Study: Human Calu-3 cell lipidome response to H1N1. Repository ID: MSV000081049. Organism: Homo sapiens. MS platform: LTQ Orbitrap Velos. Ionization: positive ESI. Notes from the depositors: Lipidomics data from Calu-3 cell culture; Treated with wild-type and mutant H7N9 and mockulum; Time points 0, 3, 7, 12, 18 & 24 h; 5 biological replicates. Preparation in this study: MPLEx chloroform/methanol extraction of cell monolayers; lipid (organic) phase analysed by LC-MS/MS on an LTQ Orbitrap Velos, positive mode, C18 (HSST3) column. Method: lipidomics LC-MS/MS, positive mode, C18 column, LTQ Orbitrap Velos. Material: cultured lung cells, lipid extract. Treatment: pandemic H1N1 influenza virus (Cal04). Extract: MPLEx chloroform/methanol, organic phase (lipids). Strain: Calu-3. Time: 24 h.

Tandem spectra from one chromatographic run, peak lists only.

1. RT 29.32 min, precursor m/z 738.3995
135.079 7
149.094 4
184.071 3
191.140 27
213.122 73
340.123 4
530.255 4
532.272 3
548.265 100
738.399 82

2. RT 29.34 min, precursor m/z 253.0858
108.925 74
109.100 15
116.966 52
126.935 15
132.961 22
168.982 100
193.000 17
195.033 42
229.920 97
239.915 25

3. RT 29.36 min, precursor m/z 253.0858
59.056 35
151.124 6
174.978 7
193.077 41
195.013 100
207.256 13
210.995 72
217.258 6
225.215 5
235.128 93

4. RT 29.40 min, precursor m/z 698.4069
311.323 3
452.184 15
508.239 30
586.287 11
600.526 4
642.356 100
681.495 7

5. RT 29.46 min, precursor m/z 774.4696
183.997 100
512.451 5
565.352 5
589.462 6
615.681 10
633.552 5
738.175 6
756.428 24
761.236 5
766.195 7

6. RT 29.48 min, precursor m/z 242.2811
142.044 11
189.245 7
196.145 11
198.051 9
199.092 7
200.142 18
207.244 6
214.136 9
224.190 100
225.182 78

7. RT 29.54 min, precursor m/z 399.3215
199.050 7
219.136 9
245.182 9
255.131 21
273.168 12
287.169 13
299.119 59
353.312 100
355.297 9
381.287 80

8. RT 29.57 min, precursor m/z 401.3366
95.084 4
175.109 5
176.113 4
283.259 32
311.290 36
312.294 7
313.296 6
361.957 7
366.318 7
384.329 100

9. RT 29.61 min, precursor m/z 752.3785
102.126 9
184.070 12
191.140 13
213.122 28
506.182 9
532.197 43
562.243 53
563.246 13
722.330 100
752.375 23

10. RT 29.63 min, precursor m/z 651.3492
165.029 14
184.071 8
241.059 7
243.112 3
297.121 9
353.183 100
539.224 19
595.286 90
651.347 75

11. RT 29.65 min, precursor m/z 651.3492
353.175 12
539.229 5
595.277 100
596.029 3
633.270 5
634.376 8
651.357 10

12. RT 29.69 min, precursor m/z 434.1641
98.983 78
124.998 4
163.058 13
181.068 5
184.071 4
208.951 6
210.947 12
237.076 100
356.861 4

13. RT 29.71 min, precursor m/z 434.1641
210.908 3
237.080 26
320.931 9
321.863 9
322.971 20
323.919 11
324.923 7
385.095 100
416.504 15
417.162 28

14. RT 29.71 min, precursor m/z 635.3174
163.109 87
215.140 22
219.171 100
223.048 31
271.202 35
279.111 43
361.091 42
467.131 82
523.193 61
579.255 15

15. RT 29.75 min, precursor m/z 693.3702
184.040 88
505.368 33
578.552 21
608.239 27
633.331 100
634.674 18
649.305 24
675.531 64
676.536 24
685.070 17

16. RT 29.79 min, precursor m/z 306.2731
193.203 17
243.149 26
246.156 28
264.153 14
265.039 49
269.974 19
288.249 100
289.194 33
292.283 17
294.127 19

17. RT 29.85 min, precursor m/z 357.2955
114.984 35
133.050 15
227.053 24
245.150 100
265.235 4
269.248 4
297.150 5
313.118 4
339.235 24
340.152 5

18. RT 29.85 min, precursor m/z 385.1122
95.084 6
97.100 4
101.058 10
109.100 5
149.043 10
163.058 66
181.068 17
281.047 13
299.057 15
324.321 100

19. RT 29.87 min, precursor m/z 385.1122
162.976 100
237.042 4
281.078 6
324.312 79
325.086 4
367.212 13

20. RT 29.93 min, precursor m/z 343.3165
111.113 44
125.081 41
153.120 39
195.150 33
231.105 79
240.178 37
243.039 57
251.262 52
269.193 34
325.219 100

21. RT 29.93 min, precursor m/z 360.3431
91.053 30
119.084 65
229.920 13
240.265 13
268.296 56
269.961 19
271.960 13
319.854 12
320.850 100
330.845 23

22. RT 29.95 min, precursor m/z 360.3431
240.164 4
305.218 8
315.239 4
317.243 4
318.730 4
325.196 4
342.267 19
343.253 100

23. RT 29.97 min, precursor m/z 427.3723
101.058 56
111.042 100
129.053 71
147.063 7
269.206 6
363.280 5

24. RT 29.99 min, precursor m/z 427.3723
128.970 12
269.108 100
287.134 24
409.257 8
410.153 3

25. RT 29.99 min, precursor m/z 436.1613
91.037 3
98.983 100
124.998 64
184.071 64
210.947 10
212.944 4
237.077 5

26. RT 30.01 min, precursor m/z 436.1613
323.006 32
323.941 29
324.916 26
325.931 21
376.140 19
378.204 16
387.095 100
391.345 42
418.268 64
419.299 52

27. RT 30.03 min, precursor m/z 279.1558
147.140 6
149.053 26
163.195 6
165.175 17
167.058 24
204.981 100
221.192 10
233.176 13
237.183 5
261.193 66

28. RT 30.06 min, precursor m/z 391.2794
71.083 10
148.983 85
167.010 16
251.047 4
261.163 17
279.114 100
373.247 6

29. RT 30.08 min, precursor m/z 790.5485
591.369 9
605.704 100
649.726 4
660.705 4
726.645 3
729.995 4
731.651 7
772.634 49
773.957 7
781.488 4

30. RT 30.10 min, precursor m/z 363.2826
99.083 30
148.978 22
195.236 6
247.041 100
265.123 20
277.858 5
303.154 6
307.265 5
345.303 23
346.158 3

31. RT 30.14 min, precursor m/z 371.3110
128.982 23
147.023 18
195.067 12
241.100 28
259.132 100
311.120 11
328.955 39
353.215 21
354.206 8
355.057 35

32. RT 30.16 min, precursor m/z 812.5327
208.015 73
227.217 22
605.675 86
627.616 67
714.662 47
725.605 100
752.451 8
753.536 17
769.516 16
795.208 28

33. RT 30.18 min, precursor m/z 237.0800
116.967 77
134.977 11
195.033 100
237.080 7

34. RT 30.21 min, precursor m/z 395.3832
95.084 40
97.100 49
109.100 100
111.115 58
123.115 66
125.131 23
137.131 43
149.130 23
151.146 52
191.176 23

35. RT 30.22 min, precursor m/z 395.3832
109.021 69
123.070 46
137.133 43
151.053 87
165.082 39
179.177 31
191.143 32
193.066 42
359.335 80
377.301 100

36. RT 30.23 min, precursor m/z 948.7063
97.100 9
111.115 6
117.089 18
125.132 4
131.068 7
133.084 100
175.094 4
177.109 25

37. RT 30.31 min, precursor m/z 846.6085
639.521 6
652.271 5
661.672 100
750.980 7
759.660 22
784.435 5
786.271 9
789.476 6
810.508 14
828.587 47

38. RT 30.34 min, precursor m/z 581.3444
147.115 6
184.070 12
239.042 5
295.105 4
337.018 33
393.081 44
469.111 19
509.277 3
525.172 100

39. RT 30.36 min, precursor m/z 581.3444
393.147 3
433.224 3
468.824 4
496.257 5
505.296 4
520.543 4
525.142 100
526.217 18
563.397 22
564.477 5

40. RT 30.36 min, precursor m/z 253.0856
108.925 60
116.966 50
126.935 15
132.961 18
150.954 15
168.982 100
193.000 16
195.033 42
229.920 78
239.915 25

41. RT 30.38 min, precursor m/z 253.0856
168.949 8
175.069 4
193.006 35
194.024 4
194.952 100
197.191 6
210.921 41
217.215 11
235.168 63
236.111 5

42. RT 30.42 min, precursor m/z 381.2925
245.219 10
283.129 8
315.393 12
317.392 7
321.269 28
336.973 8
345.350 16
353.252 14
363.260 100
364.211 31

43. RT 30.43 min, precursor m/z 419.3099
97.100 7
107.069 8
111.114 4
117.068 33
133.084 100
149.021 36
151.095 14
177.109 17
195.120 38
363.186 5

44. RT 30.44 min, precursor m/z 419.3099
127.067 48
133.021 21
148.950 11
177.091 15
195.105 52
275.017 100
293.196 43
297.185 20
313.296 35
401.226 37

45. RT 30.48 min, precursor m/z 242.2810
156.175 9
157.004 12
183.200 13
194.061 9
197.965 9
200.079 17
214.116 8
224.214 68
225.175 100
225.955 7

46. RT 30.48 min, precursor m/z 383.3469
95.084 7
109.100 100
127.110 5
155.141 5
327.073 4
365.311 4

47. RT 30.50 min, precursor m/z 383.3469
109.055 94
127.047 63
239.200 6
323.194 8
327.218 4
365.279 100

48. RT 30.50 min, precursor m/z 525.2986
91.053 12
92.057 5
104.106 12
117.068 100
118.072 58
119.075 7
184.070 8
239.043 9
337.018 5
469.110 30

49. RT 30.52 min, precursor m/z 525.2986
117.048 8
222.089 9
325.182 12
326.169 31
327.153 30
401.263 14
402.231 57
403.193 100
469.208 13
507.349 20

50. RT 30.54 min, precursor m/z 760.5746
184.007 100
281.021 7
505.229 6
525.346 4
575.616 13
700.718 5
701.745 4
742.502 11
743.538 13
760.572 7

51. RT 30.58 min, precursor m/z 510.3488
369.298 25
449.262 4
492.342 100
493.327 6

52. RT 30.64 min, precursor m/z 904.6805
97.100 10
111.115 4
117.089 16
131.068 8
133.084 100
175.094 4
177.109 21
184.070 9

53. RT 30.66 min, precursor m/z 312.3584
253.887 1
277.277 1
295.287 1
312.358 100

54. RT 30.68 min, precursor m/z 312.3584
177.202 5
195.983 5
225.224 9
227.132 7
228.144 4
242.227 5
276.278 7
277.308 41
294.257 48
295.269 100

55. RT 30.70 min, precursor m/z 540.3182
201.141 5
327.253 14
455.146 8
456.132 5
480.116 12
505.353 4
506.916 5
522.343 72
523.326 100
531.792 22

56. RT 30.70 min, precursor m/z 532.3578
104.106 7
133.084 6
196.894 3
213.122 6
277.213 6
369.331 9
471.278 16
473.293 23
489.288 100

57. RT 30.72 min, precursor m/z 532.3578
330.207 8
447.922 12
450.871 8
471.373 82
472.271 13
473.325 18
489.302 68
514.380 64
515.361 100
523.491 8

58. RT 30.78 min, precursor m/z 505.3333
193.122 19
407.023 18
445.064 28
447.238 28
449.341 16
461.224 17
487.274 100
488.218 52
489.043 76
496.765 66

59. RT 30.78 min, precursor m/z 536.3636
149.043 25
167.053 5
221.081 6
281.047 34
299.057 46
344.972 8
359.023 7
364.352 5
395.346 100
415.031 28

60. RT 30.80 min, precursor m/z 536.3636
281.070 6
395.349 33
475.303 4
503.107 11
518.394 100
519.163 31
